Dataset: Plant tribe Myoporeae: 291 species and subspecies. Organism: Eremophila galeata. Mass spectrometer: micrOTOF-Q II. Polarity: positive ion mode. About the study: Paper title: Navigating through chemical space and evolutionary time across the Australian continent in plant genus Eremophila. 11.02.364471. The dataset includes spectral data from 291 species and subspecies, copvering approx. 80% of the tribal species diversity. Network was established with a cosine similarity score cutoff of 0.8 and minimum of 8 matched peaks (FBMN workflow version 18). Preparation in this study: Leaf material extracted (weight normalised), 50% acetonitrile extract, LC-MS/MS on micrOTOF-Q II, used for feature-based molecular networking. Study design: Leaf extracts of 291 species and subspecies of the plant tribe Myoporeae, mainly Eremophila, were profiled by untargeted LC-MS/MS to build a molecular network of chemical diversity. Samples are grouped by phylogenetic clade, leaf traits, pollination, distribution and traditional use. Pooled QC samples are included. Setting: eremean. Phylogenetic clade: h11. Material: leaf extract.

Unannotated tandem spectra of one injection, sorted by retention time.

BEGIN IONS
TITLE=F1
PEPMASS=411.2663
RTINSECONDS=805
69.0696 223
81.0700 753
83.0856 261
93.0702 317
95.0852 999
105.0698 221
107.0871 461
109.1009 868
119.0852 310
121.1014 660
123.1162 916
133.1005 350
135.1165 741
137.1312 256
147.1175 321
149.1331 538
159.1165 233
161.1317 291
163.1469 377
175.1481 280
187.1494 224
189.1629 215
201.1627 283
205.1946 288
215.1796 280
271.2408 571
289.2513 496
393.2638 501
END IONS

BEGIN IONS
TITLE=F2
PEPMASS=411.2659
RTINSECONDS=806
81.0691 804
83.0850 336
93.0695 398
95.0856 999
97.0994 266
105.0699 309
107.0852 580
109.1008 904
119.0851 385
121.1012 702
123.1168 782
133.1017 340
135.1169 797
137.1323 282
147.1164 373
149.1324 726
151.1131 206
161.1330 385
163.1465 445
175.1477 316
187.1482 230
189.1618 203
201.1632 258
203.1755 218
215.1788 289
271.2393 565
289.2519 568
393.2621 548
END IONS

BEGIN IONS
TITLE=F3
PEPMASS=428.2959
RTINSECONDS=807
81.0701 314
83.0858 176
95.0844 471
97.0631 141
107.0836 264
109.1014 422
119.0863 149
121.1036 284
123.1173 369
133.0996 160
135.1151 510
137.1320 185
145.1009 138
147.1168 231
149.1334 384
161.1295 180
163.1498 216
165.1247 148
173.1350 150
175.1460 236
187.1491 206
201.1627 168
205.1937 225
215.1797 174
271.2401 485
289.2476 614
393.2646 999
394.2710 267
END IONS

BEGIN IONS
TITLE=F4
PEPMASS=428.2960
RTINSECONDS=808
81.0700 215
83.0839 256
93.0703 159
95.0848 410
105.0691 130
107.0848 211
109.1016 243
111.1168 141
119.0841 217
121.1021 247
123.1154 368
135.1164 271
136.1193 111
137.1343 154
147.1178 170
149.1311 356
159.1184 121
161.1303 330
163.1490 196
175.1480 241
193.1551 111
201.1627 167
205.1934 193
215.1840 128
271.2412 469
289.2498 513
393.2623 999
394.2656 185
END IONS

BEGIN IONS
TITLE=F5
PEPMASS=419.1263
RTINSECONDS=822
201.1443 153
251.1719 159
358.1104 382
359.1183 189
361.1049 351
362.0870 287
371.0756 281
372.0723 159
373.0901 202
374.0779 150
377.1297 150
386.0980 999
387.0934 183
389.0888 871
403.1195 302
404.1082 917
404.3121 162
405.1104 162
END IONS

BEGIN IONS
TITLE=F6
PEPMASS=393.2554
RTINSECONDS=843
69.0701 194
81.0708 590
83.0839 310
93.0720 423
95.0856 999
97.1026 232
105.0688 224
107.0852 649
109.1020 958
119.0833 390
121.1004 768
123.1180 635
133.1013 296
135.1167 502
137.1290 258
147.1158 365
149.1331 627
161.1336 270
163.1498 358
173.1295 190
175.1488 355
177.1619 194
189.1628 288
215.1786 250
271.2408 308
289.2532 507
376.2604 524
377.2576 201
END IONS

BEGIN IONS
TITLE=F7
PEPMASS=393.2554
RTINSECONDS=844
81.0695 754
83.0855 198
93.0695 450
95.0854 999
97.1023 216
105.0693 285
107.0851 507
109.1019 915
119.0849 381
121.1005 610
123.1190 567
133.0992 355
135.1164 557
137.1309 223
139.1089 179
147.1160 356
149.1324 562
159.1167 205
161.1340 314
163.1471 298
175.1497 284
177.1635 208
201.1651 240
215.1777 292
271.2423 442
289.2501 569
290.2594 245
376.2563 287
END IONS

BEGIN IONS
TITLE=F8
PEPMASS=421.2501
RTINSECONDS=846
81.0700 403
91.0539 174
93.0695 271
95.0839 699
105.0717 238
107.0852 317
109.1009 441
119.0836 235
121.1012 334
123.1167 241
133.1019 495
135.1175 419
145.0982 319
147.1181 395
149.0952 183
149.1308 554
159.1168 244
161.1314 495
163.1454 259
173.1308 317
175.1487 241
187.1501 263
197.1283 173
201.1669 394
211.1446 201
257.2267 999
267.2098 401
285.2210 458
END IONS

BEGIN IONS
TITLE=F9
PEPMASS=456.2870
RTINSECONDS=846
81.0703 117
95.0852 205
107.0843 165
109.0998 248
121.1021 222
123.1179 123
133.1014 181
135.1112 149
145.1011 132
147.1134 199
149.1320 230
159.1172 150
161.1281 255
173.1338 188
175.1514 207
187.1474 176
201.1666 123
257.2259 999
258.2233 172
267.2123 346
285.2221 825
286.2194 198
317.2509 140
361.2371 393
362.2511 117
371.2274 320
389.2325 832
390.2381 190
END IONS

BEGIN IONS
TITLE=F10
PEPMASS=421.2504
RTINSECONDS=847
81.0703 392
93.0718 330
95.0857 683
105.0695 217
107.0860 444
109.1011 559
119.0870 363
121.1016 674
123.1167 377
131.0852 185
133.1007 441
135.1183 575
145.1020 324
147.1170 401
149.1308 417
159.1154 326
161.1314 454
163.1481 276
173.1344 276
175.1140 218
175.1462 405
187.1479 310
201.1633 493
257.2257 999
267.2113 381
285.2241 366
361.2378 195
371.2206 177
END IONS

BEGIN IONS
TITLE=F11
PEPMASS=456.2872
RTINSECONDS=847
93.0739 91
95.0838 202
109.1008 149
121.1003 216
123.1149 171
133.1015 228
135.1154 205
145.1034 107
147.1153 281
149.1339 181
161.1317 150
163.1467 108
173.1323 273
175.1470 221
187.1477 276
201.1626 125
211.1525 88
229.1559 97
257.2272 999
258.2280 176
267.2137 310
285.2188 712
286.2238 219
317.2519 116
361.2354 481
371.2255 214
389.2305 888
390.2305 276
END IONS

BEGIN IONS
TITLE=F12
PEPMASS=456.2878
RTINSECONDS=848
95.0833 260
107.0860 108
109.1022 208
121.0993 183
133.1012 119
135.1164 236
147.1190 145
149.1292 221
159.1191 126
161.1298 280
163.1474 137
173.1326 120
175.1482 159
185.1303 116
187.1474 212
201.1628 172
257.2262 999
258.2316 177
267.2096 557
285.2209 724
286.2250 228
317.2543 125
361.2399 368
362.2346 130
371.2141 264
372.2215 97
389.2303 944
390.2345 202
END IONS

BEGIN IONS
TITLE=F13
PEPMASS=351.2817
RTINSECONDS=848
67.0565 174
69.0695 260
81.0691 709
82.0719 95
83.0834 207
93.0704 322
95.0861 813
97.1011 190
107.0857 357
109.1017 999
110.1083 98
111.1151 134
119.0822 276
121.1010 449
123.1170 452
133.1025 140
135.1150 578
137.1318 200
147.1171 161
149.1308 390
151.1432 96
161.1349 139
163.1483 261
175.1474 159
177.1658 96
217.1946 131
273.2586 310
291.2657 97
END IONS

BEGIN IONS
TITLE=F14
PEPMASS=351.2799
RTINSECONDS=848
67.0538 323
69.0676 202
79.0517 161
81.0698 581
83.0858 204
93.0697 358
95.0853 999
97.0996 249
105.0706 102
107.0851 277
109.1016 852
110.1026 150
111.1149 154
119.0855 152
121.1007 444
123.1161 563
133.1013 173
135.1189 486
137.1328 255
147.1156 141
149.1319 436
163.1520 223
175.1482 125
177.1646 142
273.2542 255
273.3050 110
291.2673 154
351.2841 115
END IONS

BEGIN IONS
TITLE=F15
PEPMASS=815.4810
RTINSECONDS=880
121.0550 54
121.0979 53
121.1172 63
135.1111 71
149.1336 57
159.1188 65
173.1280 62
175.1613 75
267.2051 166
268.2176 68
269.2206 86
271.2455 52
285.2198 228
286.2764 70
287.2419 110
371.2180 182
373.2454 122
375.2554 115
389.2329 999
390.2346 191
391.2441 56
407.2418 358
408.2436 87
409.2851 58
477.2194 55
493.2426 60
493.3333 56
779.4608 71
END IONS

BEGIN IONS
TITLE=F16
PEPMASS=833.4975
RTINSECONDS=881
109.1022 95
149.1344 72
267.2122 234
267.2576 75
269.2223 197
271.2432 94
285.2198 292
286.2312 84
371.2219 78
371.2594 90
373.2426 172
375.2504 434
389.2318 999
390.2354 297
391.2382 120
393.2762 128
407.2438 562
408.2630 150
461.2640 121
461.3013 126
462.2465 71
475.2388 88
761.4789 112
763.4649 137
779.4681 303
780.4839 170
781.4813 113
782.4959 89
END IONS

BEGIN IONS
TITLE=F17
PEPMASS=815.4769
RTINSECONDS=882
109.0994 66
111.0751 47
121.1025 45
131.0898 70
137.1061 50
159.1181 86
163.1469 78
173.1348 66
267.2154 131
269.2310 90
271.2459 61
285.2206 232
287.2388 82
303.2213 52
371.2276 102
371.3042 59
373.2386 67
375.2506 53
389.2311 999
390.2416 109
391.2440 113
392.2553 55
407.2456 302
408.2441 109
493.2442 53
761.4549 103
779.4683 92
782.5345 45
END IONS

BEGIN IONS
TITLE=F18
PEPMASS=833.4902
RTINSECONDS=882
109.0994 96
119.1087 92
135.1157 95
145.0967 88
267.2130 137
269.2422 173
271.2398 158
285.2220 214
287.2397 220
289.2566 98
303.2438 93
371.2328 128
375.2527 421
376.2678 163
389.2305 999
390.2399 378
391.2564 137
393.2643 201
407.2480 380
408.2321 94
461.2595 110
763.4703 128
779.4620 329
780.4598 179
780.5823 92
781.4838 171
797.4770 107
798.4713 105
END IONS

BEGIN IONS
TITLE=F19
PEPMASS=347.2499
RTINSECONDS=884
67.0540 328
79.0535 254
81.0696 524
91.0528 376
93.0692 999
95.0863 719
105.0698 370
107.0852 707
109.1009 729
119.0852 843
121.1015 716
131.0893 242
133.0997 539
135.1180 484
145.1019 488
147.1164 572
149.1351 245
159.1186 325
161.1345 425
163.1566 251
173.1346 339
175.1533 236
185.1352 215
187.1489 224
199.1472 222
213.1646 245
269.2257 610
287.2414 245
END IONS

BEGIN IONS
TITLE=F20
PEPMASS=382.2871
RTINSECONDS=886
81.0690 632
91.0542 255
93.0700 415
95.0858 891
105.0699 300
107.0832 570
109.1002 670
119.0854 640
121.1011 678
123.1161 429
131.0846 272
133.1004 498
135.1167 603
137.1299 318
145.1008 389
147.1147 352
149.1331 276
159.1165 362
161.1358 543
173.1323 428
175.1479 319
189.1591 292
199.1451 351
201.1630 278
213.1629 351
269.2236 999
270.2278 253
287.2340 371
END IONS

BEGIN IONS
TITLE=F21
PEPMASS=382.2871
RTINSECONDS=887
81.0692 384
93.0697 452
95.0860 999
105.0698 301
107.0840 421
109.1022 571
119.0868 356
121.0999 517
123.1165 341
131.0874 239
133.1015 551
135.1169 420
145.1019 296
147.1155 363
149.1316 300
159.1170 281
161.1315 464
163.1436 238
171.1166 206
173.1328 416
177.1606 212
185.1323 255
187.1476 312
199.1472 197
213.1634 352
269.2255 906
270.2282 245
287.2389 340
END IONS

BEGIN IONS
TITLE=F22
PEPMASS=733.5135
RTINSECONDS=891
81.0671 64
107.0835 60
109.1018 234
119.0814 57
121.0978 105
123.1158 64
135.1189 135
149.1303 172
163.1492 64
175.1492 113
189.1620 89
215.1961 53
231.2089 60
269.2229 82
271.2438 219
272.2457 116
287.2337 153
289.2521 81
305.2476 195
306.2895 65
307.2861 55
323.2529 123
375.2545 999
376.2535 182
377.2538 54
393.2746 130
697.4820 77
733.5166 327
END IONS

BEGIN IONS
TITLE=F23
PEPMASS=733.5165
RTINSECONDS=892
81.0730 70
95.0851 154
109.0992 263
121.0986 153
123.1172 72
135.1172 300
149.1333 355
161.1299 97
163.1470 110
177.1632 141
215.1777 89
269.2226 85
271.2439 444
271.3175 106
272.2651 128
277.2444 118
287.2370 94
289.2660 90
290.2603 77
305.2425 323
306.2512 79
323.2633 122
375.2510 999
376.2542 362
393.2530 125
697.4990 70
716.5220 79
733.5214 393
END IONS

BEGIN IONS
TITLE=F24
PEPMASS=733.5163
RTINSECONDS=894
81.0663 65
95.0862 129
109.1016 229
121.1029 71
123.1157 70
135.1154 108
136.1231 65
149.1306 259
161.1338 87
175.1473 121
187.1555 75
189.1596 67
229.1928 72
269.2188 69
269.2544 86
270.2332 71
271.2395 269
272.2480 92
287.2341 152
289.2509 90
305.2503 249
306.2486 84
323.2559 198
324.2596 68
375.2529 999
376.2581 170
376.3068 65
393.2715 83
END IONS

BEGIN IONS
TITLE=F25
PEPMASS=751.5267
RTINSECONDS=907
109.1005 196
163.1493 86
269.2225 253
271.2413 999
272.2428 266
287.2347 304
288.2560 85
289.2517 783
290.2545 157
290.2973 75
305.2451 208
307.2631 181
308.2685 65
391.2522 84
392.2495 66
393.2454 99
661.4803 76
662.4890 97
677.4556 65
679.5010 503
680.4850 281
681.4811 106
696.4699 90
696.5571 64
697.5072 900
698.5040 460
699.5126 186
714.4933 75
END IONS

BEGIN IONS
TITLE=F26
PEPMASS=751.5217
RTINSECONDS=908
109.1033 90
121.1019 73
147.1138 62
161.1342 93
163.1470 65
175.1441 83
201.1600 63
269.2286 136
271.2417 977
272.2464 219
287.2323 328
288.2526 99
289.2526 761
290.2534 162
305.2531 157
306.2679 69
307.2578 330
308.2654 79
391.2542 85
393.2706 66
661.4830 143
662.4997 81
679.4907 493
680.4856 294
681.4955 85
697.5034 999
698.5172 341
699.5045 147
END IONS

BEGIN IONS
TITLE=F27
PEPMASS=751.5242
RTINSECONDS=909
109.1013 77
123.1159 81
149.1291 97
163.1499 72
175.1490 77
269.2285 270
270.2246 69
271.2422 734
272.2426 155
287.2372 339
288.2365 139
289.2528 999
290.2551 198
305.2542 174
305.2683 177
307.2612 322
308.2616 63
391.2431 105
393.2641 75
661.4729 187
662.4919 72
679.4891 589
680.4901 247
681.4995 66
697.5040 769
698.5035 520
698.6672 98
699.5098 107
END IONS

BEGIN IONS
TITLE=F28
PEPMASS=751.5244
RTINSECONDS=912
95.0866 30
109.0991 35
121.1031 41
123.1190 22
149.1313 28
163.1486 30
269.2251 77
270.2304 28
271.2430 297
272.2391 75
287.2358 204
288.2586 44
289.2523 999
290.2579 149
291.2666 26
305.2466 84
306.2470 43
307.2536 33
375.2524 21
661.5044 52
662.4875 25
678.4383 28
679.4992 166
680.4965 82
681.5030 42
697.5074 105
698.5053 66
699.5067 35
END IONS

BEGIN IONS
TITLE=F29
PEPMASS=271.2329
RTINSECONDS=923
67.0521 128
79.0530 213
81.0702 586
91.0554 163
93.0682 410
95.0848 999
105.0734 206
107.0845 561
109.1012 531
119.0848 421
121.1003 448
123.1166 213
131.0825 174
133.0999 319
135.1142 365
145.1042 288
147.1168 328
149.1323 335
159.1159 379
161.1309 280
162.1305 144
163.1453 236
173.1327 249
175.1492 207
187.1499 261
189.1638 237
201.1614 348
215.1819 196
END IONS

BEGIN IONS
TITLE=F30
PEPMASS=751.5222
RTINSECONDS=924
81.0688 50
107.0869 72
137.1332 74
149.1351 53
175.1521 62
219.1639 57
269.2360 79
271.2404 390
272.2410 88
287.2323 199
289.2541 999
290.2601 107
303.2292 60
305.2504 78
306.2419 49
307.2417 64
321.2506 72
375.2468 59
390.2277 56
661.4803 54
677.4750 49
678.4615 58
679.4835 156
680.5033 112
681.4628 67
695.4604 71
696.5237 61
697.5085 72
END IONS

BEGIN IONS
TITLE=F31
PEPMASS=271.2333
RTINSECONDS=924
67.0553 234
69.0714 291
79.0549 208
81.0700 876
83.0834 220
91.0532 267
93.0705 410
95.0856 999
105.0708 414
107.0857 746
109.1022 715
119.0840 611
121.1024 777
123.1161 329
131.0864 208
133.1009 400
135.1169 492
145.1013 258
147.1209 263
149.1304 503
159.1169 329
161.1339 498
163.1473 174
173.1331 292
175.1468 191
187.1493 298
201.1634 373
215.1784 387
END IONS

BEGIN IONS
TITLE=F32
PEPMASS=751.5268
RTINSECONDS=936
107.0847 64
109.1020 78
114.1049 65
147.1224 64
161.1339 103
215.1774 70
271.2391 301
272.2385 70
287.2335 99
288.2425 77
289.2594 270
290.2656 81
301.2048 62
305.2429 429
321.2478 76
323.2542 105
375.2545 201
377.2193 67
393.2518 175
395.2445 61
662.4664 74
680.5623 67
695.4961 61
696.4609 85
697.5015 999
698.5093 705
699.5103 212
715.5196 108
END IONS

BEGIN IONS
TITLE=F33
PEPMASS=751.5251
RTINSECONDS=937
109.0978 74
121.0987 108
123.1176 46
135.1134 126
166.0857 46
217.1886 47
259.2361 57
270.2259 42
271.2435 167
272.2421 60
287.2457 94
289.2556 284
290.2545 59
305.2466 249
306.2505 86
315.2544 43
375.2554 166
376.2492 113
391.2516 60
392.2446 42
393.2668 52
627.6431 44
696.4836 41
697.4998 999
698.5000 392
699.5233 103
715.5331 79
716.5106 70
END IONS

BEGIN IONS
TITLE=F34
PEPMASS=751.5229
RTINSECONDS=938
95.0926 63
120.1007 91
123.1172 89
135.1198 71
149.1329 71
159.1243 64
163.1479 82
175.1466 67
269.2212 133
271.2397 293
272.2422 124
287.2405 194
289.2529 426
303.2376 65
305.2509 406
306.2427 89
321.2370 85
323.2576 136
375.2431 175
376.2503 64
393.2650 99
394.2825 73
409.2793 74
679.4994 81
697.5020 999
698.5071 841
699.5108 192
715.5204 124
END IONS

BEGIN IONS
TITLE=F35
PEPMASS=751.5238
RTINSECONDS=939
81.0796 75
95.0929 101
109.1036 70
135.1119 76
149.1364 83
159.1283 61
173.1345 57
269.2269 84
271.2410 253
272.2322 91
287.2367 129
289.2557 254
305.1792 66
305.2487 342
323.3011 65
375.2747 236
391.2480 89
393.2317 69
393.2632 103
394.2585 60
695.4649 103
697.4937 999
698.5012 437
699.5068 203
700.5993 63
715.5000 171
716.5064 67
716.5601 63
END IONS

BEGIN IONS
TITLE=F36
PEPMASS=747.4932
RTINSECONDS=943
93.0710 97
109.1011 85
119.0832 71
121.1031 91
149.1298 106
163.1511 74
175.1463 101
257.2294 99
267.2113 460
268.2171 101
269.2227 408
271.2458 99
285.2213 999
286.2226 185
287.2375 464
288.2425 161
303.2307 160
305.2475 243
391.2795 76
657.4447 87
675.4613 572
676.4587 334
677.4716 89
692.4631 74
693.4769 295
693.5699 112
694.4685 271
695.4839 124
END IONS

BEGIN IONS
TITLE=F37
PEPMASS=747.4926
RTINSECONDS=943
109.1022 79
121.1021 129
123.1124 73
135.1148 108
137.1343 84
139.1136 104
173.1258 60
175.1505 64
257.2253 91
267.2099 694
268.2141 141
269.2262 322
270.2231 134
271.2454 64
285.2216 999
286.2237 202
287.2396 384
288.2402 68
303.2343 100
305.2452 242
391.2396 82
657.4465 78
675.4657 566
676.4736 288
677.4531 73
693.4662 382
694.4640 151
695.4501 85
END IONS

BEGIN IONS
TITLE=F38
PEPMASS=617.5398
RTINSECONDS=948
81.0690 75
95.0870 139
109.1017 479
110.1027 64
111.1138 42
121.0995 94
123.1167 164
124.1214 39
127.1143 101
135.1185 95
137.1308 83
149.1310 67
151.1426 74
163.1451 140
165.1648 40
167.1389 47
177.1667 81
179.1793 35
189.1602 57
191.1842 57
192.1954 31
195.1753 47
203.1760 35
217.1959 75
273.2602 288
274.2619 87
291.2697 999
292.2747 197
END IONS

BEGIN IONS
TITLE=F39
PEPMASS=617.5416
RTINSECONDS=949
81.0688 68
83.0845 32
95.0857 197
97.1006 39
107.0848 30
109.1015 519
110.1049 36
111.1177 40
121.1006 28
123.1172 133
127.1132 71
135.1179 70
137.1316 47
149.1338 90
151.1532 33
163.1470 99
165.1654 73
167.1440 27
177.1634 101
179.1789 34
189.1649 29
191.1796 70
203.1791 34
217.1958 62
273.2571 309
274.2631 83
291.2681 999
292.2706 218
END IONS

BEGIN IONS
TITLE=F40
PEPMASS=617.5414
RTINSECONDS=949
81.0694 71
83.0860 23
95.0862 166
97.0998 24
107.0853 21
109.1009 555
110.1035 49
111.1174 28
121.1010 41
123.1163 132
127.1105 86
135.1169 63
137.1317 81
149.1332 91
151.1492 51
163.1486 90
165.1631 78
167.1428 35
177.1635 85
191.1780 57
195.1719 23
203.1793 28
217.1917 94
273.2571 298
274.2612 76
291.2673 999
292.2733 179
293.2744 29
END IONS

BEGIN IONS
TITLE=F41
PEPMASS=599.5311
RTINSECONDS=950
81.0710 89
95.0837 343
107.0895 96
109.1004 721
110.1009 65
111.1169 88
121.1007 64
123.1177 179
124.1251 57
127.1126 54
135.1182 132
137.1291 133
149.1330 126
150.1348 71
163.1460 100
164.1412 58
165.1588 112
175.1476 86
177.1628 122
191.1759 72
193.1508 58
203.1819 110
217.1932 107
273.2574 316
274.2671 93
291.2682 999
292.2752 241
452.8661 59
END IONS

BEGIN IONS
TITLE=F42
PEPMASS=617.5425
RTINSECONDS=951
81.0695 61
95.0857 180
97.1013 24
107.0860 24
109.1010 512
110.1043 45
111.1167 25
121.1006 37
123.1163 132
127.1119 65
135.1163 59
137.1322 68
149.1319 112
151.1481 46
163.1481 102
165.1637 51
167.1426 39
177.1639 82
181.1589 23
189.1636 23
191.1797 44
195.1718 22
203.1787 39
217.1959 79
273.2576 305
274.2588 56
291.2679 999
292.2722 199
END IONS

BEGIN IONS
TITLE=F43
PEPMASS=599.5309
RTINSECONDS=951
81.0683 148
95.0858 260
97.0985 85
107.0837 56
109.1009 647
110.1064 104
111.1181 38
113.0964 48
121.0999 99
123.1168 165
127.1130 139
135.1198 44
137.1303 111
139.1118 38
149.1317 143
151.1472 80
163.1487 152
165.1645 117
177.1677 134
189.1637 43
191.1793 60
203.1842 38
217.1951 79
273.2579 360
274.2630 85
291.2681 999
292.2727 171
293.2734 40
END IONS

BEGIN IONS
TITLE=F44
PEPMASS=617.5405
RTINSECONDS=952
81.0698 66
95.0855 169
97.1007 22
109.1007 545
110.1047 40
111.1171 32
121.1005 28
123.1165 132
127.1116 73
135.1162 61
137.1324 61
149.1319 92
151.1479 49
163.1481 100
165.1628 65
167.1428 40
177.1649 67
179.1794 21
189.1621 26
191.1773 54
203.1788 32
217.1942 82
273.2574 305
274.2620 66
291.2672 999
292.2705 206
END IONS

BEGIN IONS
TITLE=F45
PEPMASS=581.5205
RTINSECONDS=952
81.0683 279
93.0654 54
95.0857 381
107.0910 55
109.1003 908
121.0989 181
123.1172 354
125.1319 99
133.1046 74
135.1184 170
137.1315 168
149.1349 319
151.1461 104
163.1477 232
165.1636 114
175.1457 74
177.1631 148
191.1797 93
192.1864 51
203.1741 104
204.1771 52
217.1926 144
218.2000 63
273.2610 370
274.2650 90
291.2648 999
291.3564 57
292.2815 139
END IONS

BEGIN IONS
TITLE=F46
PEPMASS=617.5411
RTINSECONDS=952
81.0698 66
83.0846 24
95.0863 177
97.1014 21
109.1011 526
110.1042 42
111.1178 27
121.1007 33
123.1165 112
127.1120 66
135.1165 55
137.1330 60
149.1322 100
151.1480 45
163.1480 102
165.1640 68
167.1435 33
177.1642 77
181.1574 21
189.1624 26
191.1792 42
195.1727 21
203.1795 31
217.1948 80
273.2582 300
274.2626 48
291.2682 999
292.2712 201
END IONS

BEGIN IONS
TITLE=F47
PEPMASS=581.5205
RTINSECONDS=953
69.0698 51
81.0708 149
95.0873 318
97.0998 78
109.1013 739
111.1155 107
121.1027 98
123.1170 178
125.0972 53
127.1126 101
135.1157 144
137.1327 133
139.1100 60
149.1325 238
151.1504 94
153.1266 80
163.1462 133
165.1636 138
177.1643 169
179.1780 74
191.1783 77
203.1840 50
217.1958 107
221.1905 60
273.2566 324
274.2581 123
291.2676 999
292.2686 183
END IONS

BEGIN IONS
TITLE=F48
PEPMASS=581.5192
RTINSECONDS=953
67.0515 128
81.0709 195
95.0864 284
97.0971 101
107.0837 90
109.1016 947
110.1037 172
111.1191 76
121.0998 71
123.1192 292
127.1120 89
135.1174 197
137.1336 91
147.1159 70
149.1322 265
151.1470 113
163.1486 365
164.1444 70
167.1404 66
177.1649 203
179.1727 75
191.1893 80
193.1840 69
203.1842 100
217.1912 83
273.2549 461
291.2683 999
292.2724 153
END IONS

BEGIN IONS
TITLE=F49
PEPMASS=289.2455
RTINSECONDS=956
67.0536 198
69.0698 170
79.0533 120
81.0695 541
83.0850 114
91.0549 44
93.0699 252
95.0861 675
97.1015 87
105.0703 65
107.0853 287
109.1010 999
111.1159 36
119.0859 68
121.1009 247
123.1168 254
133.1013 58
135.1162 155
137.1322 79
147.1164 80
149.1334 149
151.1446 37
161.1328 54
163.1477 67
175.1482 43
177.1645 32
191.1786 30
273.2546 26
END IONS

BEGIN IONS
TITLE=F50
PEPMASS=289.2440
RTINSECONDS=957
67.0544 227
69.0697 175
79.0543 159
81.0694 586
83.0846 119
91.0549 66
93.0694 257
95.0858 782
97.1025 70
105.0703 85
107.0851 396
109.1011 999
110.1027 47
111.1163 42
119.0848 62
121.1006 316
123.1158 266
133.1003 74
135.1159 224
137.1320 82
147.1159 68
149.1323 147
151.1494 32
161.1321 72
163.1479 122
177.1637 53
217.1961 48
273.2583 41
END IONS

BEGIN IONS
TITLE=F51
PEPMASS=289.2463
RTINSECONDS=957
67.0538 220
69.0690 234
79.0541 150
81.0698 664
83.0847 174
91.0549 63
93.0693 337
95.0860 886
97.1006 128
105.0703 76
107.0856 312
109.1007 999
110.1030 59
111.1169 51
119.0883 52
121.1008 289
123.1175 234
133.0983 92
135.1173 237
137.1340 83
147.1164 87
149.1327 165
161.1331 72
163.1496 128
177.1602 63
189.1635 47
203.1789 41
217.1966 53
END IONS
